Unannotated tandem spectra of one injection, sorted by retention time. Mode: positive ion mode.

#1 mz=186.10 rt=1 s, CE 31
weak (<15%):
120.11,139.14,151.25,104.08,95.16,77.16
medium (15-50%):
168.29,110.06,123.20,142.93,157.14
strong (>50%):
169.05,170.04,167.08

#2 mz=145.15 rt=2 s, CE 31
weak (<15%):
103.20,86.17,102.09,98.25,126.01
medium (15-50%):
99.12
strong (>50%):
127.16,85.11

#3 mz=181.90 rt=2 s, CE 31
weak (<15%):
163.09,154.18,136.09,153.07,165.02,162.03
medium (15-50%):
133.14,135.12,163.98
strong (>50%):
134.16

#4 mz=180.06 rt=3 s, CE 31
weak (<15%):
161.08,132.13,145.10,138.19,147.08,105.09,123.22
medium (15-50%):
162.00,152.09,135.16,151.02
strong (>50%):
163.07,134.13,133.13

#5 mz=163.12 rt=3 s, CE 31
weak (<15%):
117.08,134.00,101.15,144.18,118.03,106.57,119.05,121.09,131.07
medium (15-50%):
89.16,145.10,131.99,145.96
strong (>50%):
107.19

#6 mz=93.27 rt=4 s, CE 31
weak (<15%):
57.18
strong (>50%):
75.18

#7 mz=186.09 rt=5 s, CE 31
weak (<15%):
150.95,139.12,120.05,104.05,95.13,77.09
medium (15-50%):
168.26,110.13,123.20,142.99,157.12
strong (>50%):
169.98,169.01,167.07

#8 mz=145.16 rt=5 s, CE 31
weak (<15%):
86.22,103.20,102.02,98.20
medium (15-50%):
99.13
strong (>50%):
127.01,85.12

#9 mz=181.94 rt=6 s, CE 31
weak (<15%):
163.09,154.19,136.11,165.08,153.10,162.03
medium (15-50%):
133.11,135.13,163.96
strong (>50%):
134.13

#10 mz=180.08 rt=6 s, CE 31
weak (<15%):
132.11,138.19,147.01,145.08,137.10,153.05
medium (15-50%):
162.10,152.07,161.09,150.85,135.20
strong (>50%):
163.09,134.15,133.14

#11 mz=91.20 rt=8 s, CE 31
strong (>50%):
73.15

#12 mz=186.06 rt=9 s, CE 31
weak (<15%):
143.13,120.08,139.15,104.07,95.06,77.18
medium (15-50%):
168.28,110.13,123.21,157.19,150.98
strong (>50%):
169.07,170.10,167.10

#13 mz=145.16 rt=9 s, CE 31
weak (<15%):
103.13,86.21,101.95,98.17
medium (15-50%):
99.09
strong (>50%):
127.03,85.14

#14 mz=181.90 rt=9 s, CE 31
weak (<15%):
154.08,136.15,153.13,162.05
medium (15-50%):
133.16,135.14,164.05,163.27
strong (>50%):
134.14

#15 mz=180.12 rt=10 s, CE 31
weak (<15%):
161.06,151.01,132.28,138.17,105.14,153.20,145.06,123.24
medium (15-50%):
162.07,152.13,135.09
strong (>50%):
163.07,134.14,133.17

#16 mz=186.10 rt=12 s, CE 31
weak (<15%):
139.12,120.08,151.24,104.04,95.13,150.62
medium (15-50%):
168.26,110.11,123.20,142.88,157.11
strong (>50%):
170.03,169.07,167.06

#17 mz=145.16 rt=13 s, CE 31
weak (<15%):
126.26,86.20,103.12,102.08,98.26
medium (15-50%):
99.16
strong (>50%):
127.09,85.13

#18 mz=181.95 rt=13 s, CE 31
weak (<15%):
163.26,154.15,136.11,161.99,153.10,165.14,105.13
medium (15-50%):
133.12,135.10,164.06
strong (>50%):
134.16

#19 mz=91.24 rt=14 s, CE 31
strong (>50%):
73.18

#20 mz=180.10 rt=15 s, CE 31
weak (<15%):
132.16,137.15,138.17,145.09,123.12
medium (15-50%):
162.07,135.11,152.17,161.24,151.05
strong (>50%):
163.06,134.13,133.11

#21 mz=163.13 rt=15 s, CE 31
weak (<15%):
117.09,133.88,101.18,119.02,144.16,135.09,118.09,147.12,105.10
medium (15-50%):
89.08,145.97,145.10,131.98
strong (>50%):
107.07

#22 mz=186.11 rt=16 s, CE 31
weak (<15%):
139.12,120.04,157.21,104.15,95.17,140.13
medium (15-50%):
168.27,110.14,123.20,142.94,151.04
strong (>50%):
169.07,170.04,167.12

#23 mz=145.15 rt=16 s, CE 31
weak (<15%):
126.45,103.20,102.00,86.13,98.17
medium (15-50%):
99.09
strong (>50%):
127.11,85.14

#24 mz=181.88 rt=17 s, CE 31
weak (<15%):
163.15,154.15,136.14,153.09,165.10
medium (15-50%):
135.12,164.03
strong (>50%):
134.12,133.17

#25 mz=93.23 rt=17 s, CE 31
weak (<15%):
57.14
strong (>50%):
75.07

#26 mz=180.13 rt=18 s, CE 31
weak (<15%):
161.05,151.08,132.02,138.17,123.18,153.11
medium (15-50%):
162.03,135.09,152.15
strong (>50%):
163.06,134.14,133.15

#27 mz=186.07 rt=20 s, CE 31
weak (<15%):
120.06,139.10,157.10,151.17,95.11,104.15,77.17
medium (15-50%):
168.31,110.12,123.15,142.91
strong (>50%):
169.99,169.02,167.10

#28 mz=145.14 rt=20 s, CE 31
weak (<15%):
126.25,101.99,103.23,86.20,98.10
medium (15-50%):
99.10
strong (>50%):
127.12,85.12

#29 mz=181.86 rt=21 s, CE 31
weak (<15%):
163.07,154.12,136.19,153.16,165.02,161.94
medium (15-50%):
133.13,135.10,163.99
strong (>50%):
134.14

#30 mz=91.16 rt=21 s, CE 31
strong (>50%):
73.17

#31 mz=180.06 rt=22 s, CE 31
weak (<15%):
161.00,147.00,105.07,132.08,138.18,137.14,123.05
medium (15-50%):
133.12,162.03,152.16,151.07,135.11
strong (>50%):
163.05,134.12

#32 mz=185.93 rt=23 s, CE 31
weak (<15%):
157.08,104.05,139.14,95.12,151.15,77.06
medium (15-50%):
168.21,110.12,123.14,142.99,120.04
strong (>50%):
170.10,169.07,167.08

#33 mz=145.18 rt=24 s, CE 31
weak (<15%):
86.18,98.24,101.97,103.22,126.02
medium (15-50%):
99.11
strong (>50%):
127.05,85.11

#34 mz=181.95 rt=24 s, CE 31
weak (<15%):
163.19,154.15,136.20,165.01,162.01,153.08,105.12
medium (15-50%):
133.16,135.14,163.99
strong (>50%):
134.13

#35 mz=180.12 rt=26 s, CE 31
weak (<15%):
151.13,150.40,145.10,132.10,105.08,138.17
medium (15-50%):
162.01,152.12,135.14,161.06
strong (>50%):
163.05,134.10,133.12

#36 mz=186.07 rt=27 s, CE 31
weak (<15%):
120.12,157.18,104.04,95.12,151.10,139.11,77.16
medium (15-50%):
168.28,110.12,123.13,142.95
strong (>50%):
170.08,169.02,167.11

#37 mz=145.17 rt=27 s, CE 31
weak (<15%):
126.24,103.12,102.00,86.12,98.15
medium (15-50%):
99.09
strong (>50%):
127.08,85.13

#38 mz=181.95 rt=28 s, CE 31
weak (<15%):
154.07,136.11,164.98,153.08,162.01
medium (15-50%):
133.10,135.12,164.03,163.28
strong (>50%):
134.13

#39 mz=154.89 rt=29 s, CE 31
weak (<15%):
126.07,127.19,110.12,113.12,111.17,108.07,99.24,138.17
medium (15-50%):
109.15,122.03,93.09,95.19
strong (>50%):
137.09,135.99

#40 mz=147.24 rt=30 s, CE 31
weak (<15%):
130.16,112.21,58.15,73.23
medium (15-50%):
75.16
strong (>50%):
129.15,72.15

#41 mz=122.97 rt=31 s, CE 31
weak (<15%):
67.11,123.14,94.58,105.21,93.73,104.10
medium (15-50%):
95.21,79.08,57.23
strong (>50%):
81.10

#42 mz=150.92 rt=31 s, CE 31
weak (<15%):
123.12,109.15,131.93
medium (15-50%):
107.10
strong (>50%):
132.95

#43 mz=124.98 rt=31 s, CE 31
medium (15-50%):
97.16,107.14,95.26,98.18,85.17,101.66,82.24,80.47,115.76,79.15,106.03
strong (>50%):
115.14,96.25,81.10

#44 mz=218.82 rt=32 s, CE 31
weak (<15%):
218.72
strong (>50%):
200.90

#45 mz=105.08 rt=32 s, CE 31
strong (>50%):
87.18

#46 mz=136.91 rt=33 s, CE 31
weak (<15%):
95.21,109.16,117.14,93.12,81.10,107.03,91.10,116.05
medium (15-50%):
119.04,108.10
strong (>50%):
117.97

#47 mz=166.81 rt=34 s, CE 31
weak (<15%):
123.08,138.15,157.56,122.25,107.19,125.15,135.05,158.23
medium (15-50%):
139.08,121.10,120.09,148.19,136.54
strong (>50%):
149.03

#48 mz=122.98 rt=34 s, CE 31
weak (<15%):
123.09,79.07,57.22,67.16,94.12,96.29,119.16
medium (15-50%):
95.16
strong (>50%):
81.08

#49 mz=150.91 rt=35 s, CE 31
weak (<15%):
92.99,105.21,95.12,96.10
medium (15-50%):
109.18,134.18,122.10,131.19,124.15
strong (>50%):
107.09,133.20,132.24,123.10,127.13

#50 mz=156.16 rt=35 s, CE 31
weak (<15%):
111.08
strong (>50%):
110.10

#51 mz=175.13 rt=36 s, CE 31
weak (<15%):
70.21,112.12
medium (15-50%):
60.10,130.15
strong (>50%):
158.17,157.15,116.08

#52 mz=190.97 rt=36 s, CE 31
strong (>50%):
122.96

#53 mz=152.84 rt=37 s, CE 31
weak (<15%):
134.87,136.21,134.13,65.05,83.21,125.36,110.44
medium (15-50%):
85.06,106.90,69.18,105.98
strong (>50%):
120.90,124.67,109.04

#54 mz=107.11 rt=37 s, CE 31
weak (<15%):
61.06
medium (15-50%):
88.11,106.99
strong (>50%):
60.06

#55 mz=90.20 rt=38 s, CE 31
strong (>50%):
72.07

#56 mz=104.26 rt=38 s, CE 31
weak (<15%):
61.06,87.11
strong (>50%):
60.14,104.11

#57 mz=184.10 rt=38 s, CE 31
weak (<15%):
60.15,87.19,166.15
medium (15-50%):
125.08
strong (>50%):
86.15

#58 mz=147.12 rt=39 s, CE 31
strong (>50%):
130.08

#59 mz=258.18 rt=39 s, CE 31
strong (>50%):
104.14

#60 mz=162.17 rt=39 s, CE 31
weak (<15%):
85.18,104.18
medium (15-50%):
102.12
strong (>50%):
103.12,60.14

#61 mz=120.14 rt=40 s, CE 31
strong (>50%):
102.04,74.12

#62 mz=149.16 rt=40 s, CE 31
weak (<15%):
131.05
medium (15-50%):
102.09
strong (>50%):
130.07

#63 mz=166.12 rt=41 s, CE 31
weak (<15%):
147.92,131.10,56.11,102.11
medium (15-50%):
74.13
strong (>50%):
75.06,149.03

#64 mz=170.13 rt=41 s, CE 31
weak (<15%):
151.09,153.14,56.11,79.20,134.04,102.12
medium (15-50%):
74.10,72.22
strong (>50%):
78.10,152.12

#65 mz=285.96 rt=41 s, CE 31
strong (>50%):
268.01

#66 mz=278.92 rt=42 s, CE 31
weak (<15%):
243.05,204.81
strong (>50%):
260.98

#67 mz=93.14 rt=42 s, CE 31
weak (<15%):
57.13
strong (>50%):
75.19

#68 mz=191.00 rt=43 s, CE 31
weak (<15%):
99.02,75.18
strong (>50%):
93.05

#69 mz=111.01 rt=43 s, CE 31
weak (<15%):
92.13,81.99,94.12,91.21,95.12,101.81,103.14
medium (15-50%):
69.15,68.17,67.20,55.05,111.13
strong (>50%):
83.04,93.17

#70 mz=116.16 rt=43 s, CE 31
strong (>50%):
70.11

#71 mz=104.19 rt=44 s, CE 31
medium (15-50%):
58.11
strong (>50%):
86.11

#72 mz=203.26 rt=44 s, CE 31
weak (<15%):
172.12,115.32,159.15,133.18,70.11,185.12,186.11
medium (15-50%):
88.13
strong (>50%):
158.13,116.17

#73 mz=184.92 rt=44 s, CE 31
weak (<15%):
60.12,139.12,157.18,138.12,156.15,87.24,149.18,109.06
medium (15-50%):
167.09,93.07,125.01,110.11,166.08
strong (>50%):
86.15

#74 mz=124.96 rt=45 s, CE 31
medium (15-50%):
81.22,106.00,83.13,84.29,125.24,109.16,108.07,79.14,68.28,69.22
strong (>50%):
107.15,97.15,82.13,96.06

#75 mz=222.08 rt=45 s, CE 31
strong (>50%):
204.03

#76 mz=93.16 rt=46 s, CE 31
weak (<15%):
57.11
strong (>50%):
75.20

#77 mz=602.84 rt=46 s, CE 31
weak (<15%):
342.62,503.76,440.90,301.13,584.35,302.19
medium (15-50%):
422.91,585.05,504.60,485.95,260.96,324.40
strong (>50%):
486.78,325.06

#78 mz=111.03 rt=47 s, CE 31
weak (<15%):
67.18,111.21,68.24,57.24,94.97
medium (15-50%):
69.20,101.19,55.11,94.13,82.31
strong (>50%):
83.15,93.13

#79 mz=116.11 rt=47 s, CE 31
strong (>50%):
70.12

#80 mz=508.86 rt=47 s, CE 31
weak (<15%):
415.97,346.61,324.99
medium (15-50%):
416.89
strong (>50%):
254.94

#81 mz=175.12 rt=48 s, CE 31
weak (<15%):
116.09,70.10
medium (15-50%):
157.08
strong (>50%):
112.08,129.03

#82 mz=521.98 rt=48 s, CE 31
weak (<15%):
504.59,342.86
medium (15-50%):
485.94
strong (>50%):
486.67,324.91

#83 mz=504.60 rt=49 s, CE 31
weak (<15%):
462.65,175.13,152.18,374.22,298.60
medium (15-50%):
405.94,486.70,407.05,411.76
strong (>50%):
324.86

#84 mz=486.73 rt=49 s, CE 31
medium (15-50%):
407.03,360.66,206.15,455.68,466.17,205.08,145.15,336.14,239.13,271.13,253.30
strong (>50%):
468.09,324.92,469.18

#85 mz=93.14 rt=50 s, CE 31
weak (<15%):
57.14
strong (>50%):
75.22

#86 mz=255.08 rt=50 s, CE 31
strong (>50%):
123.22

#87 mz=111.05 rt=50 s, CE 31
weak (<15%):
94.13,55.29,95.15,84.19,111.26,65.15,81.12,82.09
medium (15-50%):
68.10,103.21,67.18
strong (>50%):
93.16,83.09,69.17

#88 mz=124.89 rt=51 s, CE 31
weak (<15%):
125.11,80.23,68.20,96.16,109.26,105.08,83.24,58.24
medium (15-50%):
106.11,82.16,69.16,81.10
strong (>50%):
107.05,97.07

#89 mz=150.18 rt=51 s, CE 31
weak (<15%):
108.54,109.23,104.05,102.45,90.14
medium (15-50%):
133.04,122.15,107.13,103.13,121.23
strong (>50%):
150.10,132.07,123.26,131.17

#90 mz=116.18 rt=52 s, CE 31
strong (>50%):
70.11

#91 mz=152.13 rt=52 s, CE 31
weak (<15%):
134.22,108.15,93.22,124.20,95.17,110.24
medium (15-50%):
109.09,123.13,121.06,133.10
strong (>50%):
107.10,135.04

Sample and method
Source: Rattus norvegicus
Instrument: Thermo Q Exactive Orbitrap
Material: brain tissue
Method: positive mode, reversed phase C18-PFP
This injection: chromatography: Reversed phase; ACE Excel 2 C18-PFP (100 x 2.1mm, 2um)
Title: Cocaine administration and withdrawal
Accession: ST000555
